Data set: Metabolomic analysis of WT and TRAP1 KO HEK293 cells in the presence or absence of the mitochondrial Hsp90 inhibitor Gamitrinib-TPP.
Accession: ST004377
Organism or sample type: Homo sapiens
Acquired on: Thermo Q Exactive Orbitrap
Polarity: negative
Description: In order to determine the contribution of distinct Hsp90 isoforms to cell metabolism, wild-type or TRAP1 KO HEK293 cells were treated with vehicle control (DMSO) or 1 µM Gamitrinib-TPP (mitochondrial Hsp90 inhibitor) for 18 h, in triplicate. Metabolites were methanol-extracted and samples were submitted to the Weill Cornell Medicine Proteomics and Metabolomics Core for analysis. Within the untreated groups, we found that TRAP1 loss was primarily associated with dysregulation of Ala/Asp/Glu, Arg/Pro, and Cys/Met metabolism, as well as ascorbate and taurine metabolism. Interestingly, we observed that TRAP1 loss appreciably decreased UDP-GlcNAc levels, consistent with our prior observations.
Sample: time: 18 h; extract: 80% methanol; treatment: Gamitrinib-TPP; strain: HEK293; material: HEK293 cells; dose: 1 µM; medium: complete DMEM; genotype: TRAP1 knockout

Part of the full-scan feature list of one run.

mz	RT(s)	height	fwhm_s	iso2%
272.000	840	1.9e6	17	4
246.062	840	6.0e5	24	-
305.069	844	2.0e6	14	-
611.151	845	2.2e6	14	10
262.963	847	2.5e6	22	3
184.986	849	1.8e7	20	2
340.941	849	1.1e6	20	4
366.937	849	6.4e5	17	-
282.963	849	6.2e5	17	-
226.942	851	1.7e6	18	4
288.960	851	6.8e5	18	-
244.953	851	6.4e5	18	-
370.979	851	5.3e5	14	-
489.077	858	1.8e6	13	4
141.017	862	4.6e6	56	-
303.084	863	1.4e7	16	2
401.061	863	3.5e6	14	3
461.028	863	6.2e5	14	-
443.017	863	5.5e5	16	15
285.073	864	2.4e6	14	2
261.073	870	2.4e6	12	2
168.981	871	7.4e5	17	5
96.960	872	2.6e6	5	-
471.066	872	6.4e5	9	-
401.051	872	6.0e5	9	-
247.057	874	7.5e5	13	-
96.970	875	4.4e6	18	-
88.988	876	1.2e6	22	-
322.930	876	5.5e5	25	-
166.975	882	7.2e6	20	-
244.953	882	2.5e6	22	-
334.958	882	9.5e5	14	3
216.910	882	4.8e5	14	-
264.943	883	6.4e6	13	5
176.927	883	8.3e5	13	-
194.937	884	9.7e5	21	-
196.923	884	5.3e5	13	-
98.956	884	4.3e5	21	-
194.928	885	6.5e6	12	-
78.959	885	1.4e6	21	-
96.960	887	9.4e6	18	-
174.938	887	3.0e6	20	-
270.926	887	1.7e6	26	-
252.915	887	9.2e5	24	-
402.995	889	8.8e5	18	3
251.962	889	5.3e5	17	-
96.970	891	3.8e6	8	-
482.962	891	3.1e6	18	4
138.971	893	7.3e5	21	-
348.903	893	6.3e5	26	12
135.945	897	5.0e5	14	-
254.914	899	8.2e5	18	-
141.017	900	4.6e6	14	-
174.947	900	4.2e6	84	-
423.126	904	4.6e5	14	-
481.978	906	9.2e5	18	3
87.009	908	1.3e6	397	-
89.024	909	3.5e6	31	-
166.994	909	9.7e5	91	-
372.971	909	8.1e5	24	-
191.020	910	4.5e7	25	1
111.009	910	1.2e6	26	-
127.015	910	9.2e5	216	-
294.994	910	6.6e5	28	-
89.025	916	3.4e6	22	-
173.009	916	1.8e6	16	-
129.019	916	6.5e5	20	-
338.989	916	4.3e5	35	-
96.970	922	3.3e6	9	-
89.025	927	3.1e6	8	-
141.017	937	5.3e6	46	-
304.079	937	8.8e5	16	40
89.025	942	3.3e6	16	-
234.914	945	1.2e6	59	-
89.025	949	2.9e6	5	-
135.945	949	5.2e5	57	-
96.970	951	2.9e6	100	-
521.984	952	6.5e5	21	5
252.925	954	2.5e6	59	-
330.902	955	9.5e5	55	9
312.891	955	7.8e5	53	-
89.025	964	3.1e6	5	-
141.017	972	5.1e6	21	-
204.034	975	1.1e6	24	-
248.024	977	2.6e6	24	4
155.002	981	4.1e6	87	-
145.098	985	4.3e6	29	-
319.064	989	1.0e6	33	-
208.935	992	1.3e6	67	-
210.932	992	5.6e5	63	-
89.025	993	3.2e6	7	-
166.994	999	9.7e5	37	-
127.015	1000	9.0e5	9	-
89.025	1004	3.3e6	13	-
94.981	1004	4.9e5	370	-
89.025	1019	3.3e6	8	-
173.104	1019	2.8e6	23	-
89.025	1026	3.5e6	8	-
127.015	1026	9.1e5	18	-
101.024	1026	7.5e5	19	-
141.017	1027	5.6e6	55	-
194.906	1031	6.8e6	58	-
195.906	1031	1.1e6	58	3
89.025	1034	3.4e6	12	-
272.884	1034	1.5e6	55	-
112.999	1034	1.5e6	108	-
87.020	1036	5.1e5	371	-
116.929	1038	1.8e6	54	-
89.025	1040	3.2e6	5	-
119.035	1042	3.8e6	108	-
320.063	1046	1.5e7	17	2
302.052	1046	4.1e6	17	2
342.045	1047	7.5e5	16	-
96.970	1051	1.8e6	90	-
101.024	1051	7.6e5	108	-
166.994	1060	9.7e5	49	-
89.025	1061	3.3e6	16	-
127.015	1061	9.3e5	67	-
112.937	1069	4.6e5	20	-
89.025	1085	3.2e6	13	-
173.958	1086	4.7e5	182	-
141.017	1089	6.0e6	67	-
155.002	1089	4.1e6	108	-
89.025	1094	3.3e6	21	-
166.994	1094	9.4e5	19	-
166.994	1105	9.2e5	42	-
99.006	1108	4.7e5	354	-
172.958	1114	4.7e6	213	-
135.945	1114	5.1e5	83	-
89.025	1116	3.4e6	11	-
232.979	1116	1.0e6	180	-
232.925	1116	6.3e5	87	-
406.903	1117	6.2e5	104	-
112.986	1126	6.3e5	92	-
121.031	1126	5.4e5	372	-
127.015	1130	9.5e5	42	-
89.025	1133	3.4e6	19	-
221.025	1138	9.3e5	163	-
179.014	1138	7.6e5	169	-
117.020	1190	5.4e5	6	-
117.020	1196	8.6e5	8	-
133.014	1196	8.1e5	11	-
83.025	1214	4.4e5	14	-
83.025	1225	6.8e5	11	-
141.017	1236	7.3e5	25	-
98.025	1238	8.0e5	40	-
141.017	1243	8.8e5	10	-
83.025	1248	9.1e5	5	-
141.017	1252	1.1e6	7	-
242.985	1262	9.7e5	50	33
165.986	1264	1.7e7	4	-
131.046	1264	4.8e5	7	-
196.984	1265	1.2e7	8	-
349.978	1265	1.1e7	8	4
136.052	1265	5.6e6	5	-
384.972	1265	5.2e6	22	-
75.009	1265	4.5e6	14	-
126.965	1265	2.7e6	8	-
168.989	1265	1.9e6	16	-
451.975	1265	1.8e6	8	-
246.981	1265	1.7e6	10	-
72.993	1265	1.2e6	14	-
145.963	1265	1.1e6	7	-
346.975	1265	9.7e5	10	-
362.970	1265	8.7e5	10	-
97.004	1265	8.5e5	14	-
90.020	1265	8.2e5	14	-
80.002	1265	6.9e5	13	-
330.980	1265	6.7e5	10	-
182.964	1265	6.1e5	10	-
117.031	1265	5.9e5	4	-
133.014	1265	5.3e5	11	-
103.004	1265	5.2e5	14	-
415.970	1265	4.8e5	10	-
82.017	1265	4.7e5	13	-
118.015	1265	4.6e5	13	-
98.025	1267	1.2e7	14	-
114.020	1267	3.0e6	14	-
102.020	1267	2.3e6	14	-
96.009	1267	2.2e6	14	-
117.019	1267	1.6e6	16	-
100.004	1267	1.2e6	14	-
88.004	1267	1.1e6	16	-
127.015	1267	1.1e6	14	-
132.030	1267	9.8e5	14	-
115.015	1267	9.5e5	14	-
112.004	1267	9.3e5	14	-
109.004	1267	7.1e5	14	-
131.046	1267	6.2e5	12	-
142.026	1267	5.3e5	14	-
130.015	1267	5.2e5	14	-
73.017	1267	4.6e5	13	-
111.020	1268	4.8e6	14	-
90.010	1268	1.9e6	14	-
74.025	1268	1.6e6	14	-
129.031	1268	1.4e6	14	-
94.005	1268	7.3e5	14	-
89.015	1268	6.0e5	14	-
114.031	1268	5.1e5	14	-
89.996	1268	4.4e5	14	-
83.025	1269	2.5e7	5	-
87.009	1270	1.0e6	14	-
72.009	1270	7.0e5	14	-
128.047	1270	6.6e5	14	-
118.005	1270	6.5e5	13	-
144.030	1270	6.0e5	14	-
136.015	1270	6.0e5	14	-
171.041	1270	5.6e5	14	-
92.026	1271	5.7e6	14	13
135.020	1271	2.6e6	13	-
141.031	1271	2.4e6	14	-
116.026	1271	2.2e6	13	-
116.035	1271	2.1e6	14	-
150.031	1271	1.9e6	13	8
98.036	1271	1.3e6	14	-
182.057	1271	1.2e6	14	-
153.031	1271	1.1e6	14	-
126.020	1271	1.1e6	14	-
89.025	1271	1.1e6	16	-
176.047	1271	9.4e5	13	-
170.057	1271	9.3e5	14	-
132.021	1271	9.0e5	13	-
124.015	1271	8.0e5	14	-
117.021	1271	6.6e5	12	-
139.015	1271	6.5e5	14	-
140.036	1271	5.5e5	14	-
130.051	1271	5.3e5	14	-
84.020	1271	5.1e5	14	-
83.025	1273	2.7e7	7	1
109.041	1273	1.2e7	13	1
136.052	1273	9.0e6	10	1
134.036	1273	7.2e6	13	-
97.041	1273	6.6e6	13	-
125.036	1273	6.4e6	14	-
113.036	1273	5.5e6	14	-
95.025	1273	5.2e6	13	-
107.025	1273	5.1e6	13	3
91.030	1273	4.9e6	13	5
124.052	1273	4.9e6	13	8
122.036	1273	4.7e6	13	11
137.036	1273	4.6e6	14	-
152.047	1273	3.9e6	13	-
140.047	1273	3.9e6	13	13
110.036	1273	3.8e6	13	-
128.035	1273	3.3e6	14	-
99.020	1273	3.2e6	14	16
166.062	1273	3.0e6	13	-
138.031	1273	2.8e6	14	-
127.051	1273	2.7e6	13	8
108.020	1273	2.7e6	14	-
82.030	1273	2.6e6	13	36
154.062	1273	2.4e6	13	-
121.041	1273	2.4e6	13	15
118.041	1273	2.3e6	13	-
126.031	1273	2.2e6	14	-
119.025	1273	2.2e6	13	13
169.062	1273	2.1e6	14	-
155.046	1273	2.1e6	14	-
115.051	1273	1.9e6	13	-
120.020	1273	1.8e6	14	-
146.036	1273	1.8e6	13	-
179.058	1273	1.8e6	13	20
151.051	1273	1.7e6	13	-
110.025	1273	1.5e6	14	-
112.041	1273	1.5e6	14	-
104.026	1273	1.4e6	13	-
135.031	1273	1.3e6	14	-
143.046	1273	1.3e6	14	-
137.047	1273	1.2e6	13	-
101.036	1273	1.1e6	14	-
168.042	1273	1.0e6	14	-
167.046	1273	9.6e5	14	-
149.036	1273	9.3e5	13	-
156.042	1273	9.2e5	14	-
165.042	1273	8.9e5	13	-
194.057	1273	8.8e5	13	-
208.073	1273	8.7e5	13	-
167.058	1273	8.2e5	13	-
111.056	1273	8.2e5	13	-
147.031	1273	8.0e5	13	-
82.041	1273	8.0e5	13	-
177.042	1273	7.5e5	13	-
162.031	1273	7.3e5	13	-
157.062	1273	7.1e5	13	-
196.073	1273	6.9e5	13	-
121.052	1273	6.9e5	13	-
168.078	1273	6.8e5	13	-
209.068	1273	6.6e5	13	-
100.041	1273	6.6e5	13	-
181.073	1273	6.3e5	13	-
184.073	1273	5.9e5	13	-
159.031	1273	5.8e5	13	-
96.020	1273	5.2e5	14	-
142.062	1273	5.1e5	13	-
85.041	1273	5.0e5	13	-
81.046	1273	5.0e5	13	-
94.041	1273	4.8e5	13	-
189.042	1273	4.7e5	13	-
86.025	1274	3.0e6	14	-
84.009	1274	2.4e6	14	-
93.009	1274	2.3e6	13	-
123.020	1274	2.0e6	14	-
87.020	1274	9.0e5	14	-
79.030	1274	6.5e5	13	-
154.026	1274	4.9e5	14	-
99.028	1274	4.8e5	14	-
85.004	1275	7.4e6	13	-
180.042	1275	1.2e6	13	-
112.999	1275	1.0e6	14	-
112.015	1275	7.0e5	12	-
139.051	1276	3.7e6	13	-
164.047	1276	3.0e6	13	-
131.036	1276	3.0e6	13	-
161.047	1276	2.0e6	13	-
151.063	1276	1.1e6	13	-
112.052	1276	7.8e5	13	-
221.068	1276	5.6e5	13	-
163.052	1276	5.0e5	12	-
135.039	1276	4.9e5	13	-
197.068	1276	4.4e5	13	-
